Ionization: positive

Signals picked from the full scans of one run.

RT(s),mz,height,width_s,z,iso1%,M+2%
656,452.273,2.0e0,4,-,-,-
657,154.994,1.9e1,4,-,-,-
657,130.009,7.1e0,12,-,-,-
657,102.036,5.2e0,3,-,-,-
657,143.961,2.1e1,4,-,-,-
657,147.967,4.1e0,5,-,-,-
658,139.990,3.6e1,14,-,-,-
658,159.970,1.1e1,4,-,-,-
658,137.988,7.1e0,4,-,-,-
658,109.518,3.0e0,4,-,-,-
659,487.252,1.6e1,5,-,-,-
659,169.980,1.1e1,7,-,-,-
659,142.989,9.9e0,8,-,-,-
659,124.958,5.1e0,4,-,-,-
659,229.138,3.0e0,6,-,-,-
660,158.004,1.4e1,7,-,-,-
660,141.001,1.3e1,6,-,-,-
660,100.958,5.1e0,2,-,-,-
661,182.979,2.9e1,3,-,-,-
661,165.989,1.3e1,8,-,-,-
661,125.976,1.0e1,5,-,-,-
661,506.256,4.1e0,4,-,-,-
662,184.989,2.6e1,6,-,-,-
662,100.015,8.1e0,5,-,-,-
662,185.985,4.1e0,4,-,-,-
662,188.965,3.0e0,5,-,-,-
663,140.961,6.4e0,6,-,-,-
663,148.967,3.8e0,5,-,-,-
664,128.955,3.3e1,19,1,9,-
664,154.993,2.0e1,5,-,-,-
664,110.525,7.8e0,5,-,-,-
664,116.980,4.1e0,7,-,-,-
665,130.971,3.1e1,14,-,-,-
665,241.897,1.9e1,4,-,-,-
665,199.996,3.0e0,5,-,-,-
665,171.996,8.1e0,4,-,-,-
666,619.253,6.1e0,3,-,-,-
666,126.959,6.1e0,4,-,-,-
666,114.974,7.2e0,10,-,-,-
667,101.014,5.1e0,3,-,-,-
